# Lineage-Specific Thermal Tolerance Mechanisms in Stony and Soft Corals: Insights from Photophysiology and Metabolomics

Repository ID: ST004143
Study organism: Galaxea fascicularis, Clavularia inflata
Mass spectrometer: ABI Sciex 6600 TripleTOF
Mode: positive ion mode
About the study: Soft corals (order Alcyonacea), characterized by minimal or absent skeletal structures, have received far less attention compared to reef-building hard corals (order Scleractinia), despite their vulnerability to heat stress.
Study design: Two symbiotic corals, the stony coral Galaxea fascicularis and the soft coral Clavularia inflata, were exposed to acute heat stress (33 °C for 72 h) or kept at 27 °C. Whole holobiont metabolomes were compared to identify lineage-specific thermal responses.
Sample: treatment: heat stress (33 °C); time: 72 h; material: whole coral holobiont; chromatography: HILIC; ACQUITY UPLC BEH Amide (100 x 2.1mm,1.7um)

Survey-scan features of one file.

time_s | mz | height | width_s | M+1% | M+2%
13 | 99.055 | 2.2e7 | 14 | - | -
14 | 83.061 | 2.3e7 | 24 | - | -
14 | 97.076 | 1.4e7 | 31 | - | -
14 | 110.071 | 1.6e7 | 24 | - | -
19 | 99.055 | 2.2e7 | 14 | - | -
28 | 83.061 | 2.1e7 | 7 | - | -
31 | 663.454 | 2.2e8 | 3 | 45 | 11
31 | 607.392 | 3.5e7 | 2 | 43 | -
31 | 545.493 | 3.3e7 | 3 | - | -
31 | 937.569 | 3.1e7 | 2 | 61 | -
31 | 573.525 | 2.5e7 | 3 | - | -
31 | 429.373 | 2.4e8 | 3 | 31 | -
31 | 269.226 | 3.5e7 | 5 | 24 | -
31 | 503.389 | 3.4e7 | 3 | 42 | -
31 | 267.211 | 3.1e7 | 4 | 25 | -
31 | 537.393 | 2.4e7 | 2 | - | -
31 | 587.446 | 2.1e7 | 3 | - | -
31 | 262.217 | 2.0e7 | 2 | - | -
31 | 659.272 | 2.0e7 | 3 | - | -
31 | 569.436 | 1.3e7 | 2 | - | -
32 | 563.265 | 1.6e8 | 2 | 35 | -
32 | 428.389 | 1.3e8 | 3 | 31 | -
32 | 446.399 | 1.2e8 | 3 | 32 | -
32 | 301.216 | 9.6e7 | 3 | 24 | -
32 | 501.373 | 7.4e7 | 3 | 36 | -
32 | 519.307 | 6.9e7 | 3 | - | -
32 | 512.504 | 6.4e7 | 2 | 37 | -
32 | 519.384 | 5.9e7 | 3 | 37 | -
32 | 515.352 | 4.4e7 | 3 | 42 | -
32 | 203.179 | 4.0e7 | 3 | 15 | -
32 | 535.378 | 2.9e7 | 3 | - | -
32 | 540.535 | 2.8e7 | 2 | - | -
32 | 559.377 | 2.8e7 | 3 | 43 | -
32 | 892.534 | 2.7e7 | 2 | 80 | -
32 | 579.261 | 2.6e7 | 2 | - | -
32 | 497.342 | 2.6e7 | 3 | - | -
32 | 339.195 | 2.1e7 | 3 | - | -
32 | 227.179 | 2.1e7 | 5 | - | -
32 | 614.238 | 2.0e7 | 3 | - | -
32 | 585.428 | 2.0e7 | 5 | 46 | -
32 | 255.211 | 2.0e7 | 3 | - | -
32 | 617.383 | 1.4e7 | 3 | - | -
32 | 461.265 | 1.3e7 | 3 | - | -
32 | 501.297 | 1.3e7 | 3 | - | -
32 | 567.419 | 1.3e7 | 6 | 40 | -
33 | 299.201 | 3.5e8 | 3 | 22 | -
33 | 517.368 | 7.9e7 | 3 | 38 | -
33 | 499.357 | 7.4e7 | 3 | 39 | -
33 | 357.206 | 4.9e7 | 3 | - | -
33 | 533.363 | 4.0e7 | 3 | 46 | -
33 | 281.190 | 3.7e7 | 3 | 22 | -
33 | 253.195 | 3.5e7 | 5 | - | -
33 | 545.255 | 3.4e7 | 2 | - | -
33 | 410.233 | 2.8e7 | 3 | - | -
33 | 280.263 | 2.6e7 | 2 | - | -
33 | 283.206 | 2.3e7 | 4 | - | -
33 | 121.101 | 2.2e7 | 6 | - | -
33 | 358.237 | 2.2e7 | 3 | - | -
33 | 95.086 | 1.9e7 | 7 | - | -
33 | 746.593 | 1.8e7 | 3 | - | -
33 | 271.242 | 1.7e7 | 4 | 18 | -
33 | 505.292 | 1.6e7 | 3 | - | -
33 | 219.138 | 1.5e7 | 4 | - | -
33 | 243.138 | 1.4e7 | 3 | - | -
33 | 328.263 | 1.4e7 | 3 | - | -
33 | 81.070 | 1.4e7 | 10 | - | -
33 | 566.284 | 4.5e7 | 3 | - | -
33 | 346.274 | 4.5e7 | 3 | 26 | -
33 | 565.404 | 4.4e7 | 3 | 53 | -
33 | 378.166 | 3.6e7 | 3 | - | -
33 | 462.394 | 3.2e7 | 3 | - | -
33 | 317.211 | 2.4e7 | 3 | 19 | -
33 | 444.384 | 2.3e7 | 2 | - | -
33 | 344.258 | 1.9e7 | 3 | - | -
33 | 551.373 | 1.8e7 | 3 | - | -
33 | 219.174 | 1.8e7 | 9 | - | -
33 | 310.238 | 1.7e7 | 2 | - | -
33 | 437.305 | 1.4e7 | 8 | - | -
34 | 583.414 | 1.8e8 | 3 | 41 | -
34 | 582.405 | 1.1e8 | 5 | - | -
34 | 553.331 | 1.0e8 | 3 | 32 | -
34 | 613.353 | 3.7e7 | 2 | - | -
34 | 225.164 | 3.1e7 | 6 | 17 | -
34 | 201.164 | 2.4e7 | 9 | - | -
34 | 641.420 | 2.3e7 | 5 | 49 | -
34 | 223.148 | 2.0e7 | 5 | 15 | -
34 | 117.070 | 1.6e7 | 4 | - | -
34 | 161.132 | 1.5e7 | 7 | - | -
34 | 187.148 | 1.3e7 | 7 | - | -
34 | 118.065 | 1.3e7 | 10 | - | -
35 | 297.185 | 1.9e9 | 3 | 21 | 2
35 | 533.255 | 8.9e8 | 3 | 37 | 7
35 | 315.195 | 7.1e8 | 3 | 22 | 3
35 | 251.179 | 1.6e8 | 3 | 19 | -
35 | 279.174 | 1.5e8 | 3 | 21 | -
35 | 271.169 | 9.6e7 | 3 | 17 | -
35 | 469.306 | 7.8e7 | 2 | 37 | -
35 | 397.199 | 7.5e7 | 4 | 23 | -
35 | 269.190 | 7.3e7 | 4 | 19 | -
35 | 241.122 | 6.8e7 | 3 | 17 | -
35 | 159.117 | 5.2e7 | 5 | 15 | -
35 | 169.101 | 4.8e7 | 5 | 13 | -
35 | 155.086 | 3.9e7 | 4 | 17 | -
35 | 145.101 | 3.8e7 | 5 | 12 | -
35 | 229.122 | 3.6e7 | 4 | 15 | -
35 | 375.217 | 3.5e7 | 3 | 22 | -
35 | 255.138 | 3.5e7 | 3 | - | -
35 | 157.101 | 3.4e7 | 5 | 17 | -
35 | 413.172 | 3.4e7 | 3 | 29 | 10
35 | 183.117 | 3.4e7 | 5 | 16 | -
35 | 227.107 | 3.4e7 | 3 | - | -
35 | 195.117 | 3.3e7 | 4 | - | -
35 | 209.132 | 3.2e7 | 4 | - | -
35 | 211.148 | 3.2e7 | 4 | 14 | -
35 | 518.493 | 3.0e7 | 3 | - | -
35 | 171.117 | 2.8e7 | 6 | 13 | -
35 | 215.107 | 2.8e7 | 4 | - | -
35 | 337.177 | 2.8e7 | 3 | 21 | -
35 | 201.091 | 2.7e7 | 4 | - | -
35 | 189.091 | 2.6e7 | 4 | - | -
35 | 147.117 | 2.6e7 | 5 | - | -
35 | 287.200 | 2.6e7 | 3 | - | -
35 | 406.259 | 2.6e7 | 3 | 34 | -
35 | 181.101 | 2.5e7 | 4 | - | -
35 | 185.132 | 2.5e7 | 6 | - | -
35 | 788.494 | 2.5e7 | 2 | - | -
35 | 203.107 | 2.5e7 | 4 | - | -
35 | 175.075 | 2.4e7 | 4 | - | -
35 | 392.243 | 2.2e7 | 4 | 19 | -
35 | 197.132 | 2.1e7 | 5 | 17 | -
35 | 261.164 | 2.1e7 | 4 | - | -
35 | 191.107 | 1.9e7 | 5 | - | -
35 | 223.112 | 1.9e7 | 4 | - | -
35 | 282.279 | 1.8e7 | 4 | - | -
35 | 199.148 | 1.8e7 | 7 | - | -
35 | 109.101 | 1.7e7 | 8 | - | -
35 | 167.085 | 1.6e7 | 4 | - | -
35 | 165.070 | 1.6e7 | 5 | - | -
35 | 131.086 | 1.5e7 | 6 | - | -
35 | 269.154 | 1.5e7 | 4 | - | -
35 | 133.101 | 1.5e7 | 8 | - | -
35 | 143.086 | 1.4e7 | 5 | - | -
35 | 107.086 | 1.3e7 | 8 | - | -
35 | 237.127 | 1.3e7 | 3 | - | -
35 | 213.127 | 1.3e7 | 5 | - | -
35 | 567.260 | 6.8e7 | 3 | 33 | -
35 | 419.254 | 3.2e7 | 4 | 28 | -
35 | 496.306 | 3.0e7 | 3 | - | -
35 | 173.132 | 2.2e7 | 9 | 16 | -
35 | 91.054 | 2.1e7 | 10 | - | -
35 | 675.425 | 1.5e7 | 3 | 52 | -
36 | 615.405 | 1.2e8 | 3 | 42 | 20
36 | 599.407 | 4.7e7 | 4 | 44 | -
36 | 598.426 | 3.0e7 | 5 | - | -
36 | 391.336 | 2.3e7 | 5 | - | -
36 | 287.237 | 1.9e7 | 4 | - | -
36 | 555.383 | 1.8e7 | 3 | - | -
36 | 296.258 | 1.6e7 | 2 | - | -
36 | 181.122 | 1.6e7 | 6 | - | -
36 | 613.424 | 1.6e7 | 4 | 49 | -
36 | 630.415 | 1.5e7 | 3 | - | -
37 | 415.211 | 2.5e8 | 3 | - | -
37 | 425.341 | 1.4e8 | 3 | 35 | -
37 | 549.250 | 8.3e7 | 3 | 39 | -
37 | 581.399 | 7.3e7 | 6 | - | -
37 | 119.086 | 6.2e7 | 5 | 8 | -
37 | 443.352 | 3.8e7 | 3 | 34 | -
37 | 597.393 | 3.7e7 | 4 | 58 | -
37 | 572.504 | 3.6e7 | 3 | - | -
37 | 563.388 | 2.8e7 | 5 | 51 | -
37 | 285.221 | 2.5e7 | 7 | - | -
37 | 410.348 | 1.9e7 | 3 | - | -
37 | 303.232 | 1.6e7 | 6 | 26 | -
37 | 432.238 | 1.6e7 | 3 | - | -
37 | 601.425 | 1.6e7 | 7 | - | -
37 | 135.081 | 1.5e7 | 3 | - | -
37 | 579.383 | 1.3e7 | 4 | - | -
37 | 387.180 | 2.2e8 | 2 | 23 | -
37 | 423.310 | 1.1e8 | 2 | 28 | -
37 | 439.321 | 1.0e8 | 5 | 34 | -
37 | 451.342 | 7.9e7 | 3 | - | -
37 | 105.070 | 7.3e7 | 3 | 9 | -
37 | 629.347 | 2.9e7 | 5 | 53 | -
37 | 646.374 | 2.3e7 | 3 | - | -
37 | 474.358 | 1.7e7 | 4 | 32 | -
37 | 121.065 | 1.6e7 | 4 | - | -
37 | 569.326 | 1.5e7 | 6 | 46 | -
37 | 405.277 | 1.4e7 | 5 | - | -
38 | 457.331 | 2.0e8 | 5 | 30 | -
38 | 478.280 | 1.1e8 | 3 | - | -
38 | 498.416 | 8.7e7 | 3 | 33 | -
38 | 364.263 | 8.4e7 | 3 | 39 | -
38 | 478.389 | 7.9e7 | 3 | 31 | -
38 | 389.320 | 6.7e7 | 3 | - | -
38 | 484.400 | 5.5e7 | 3 | 26 | -
38 | 514.410 | 4.7e7 | 2 | - | -
38 | 492.369 | 3.3e7 | 3 | 29 | -
38 | 452.374 | 2.7e7 | 3 | - | -
38 | 480.406 | 2.3e7 | 3 | 40 | -
38 | 460.378 | 2.2e7 | 3 | - | -
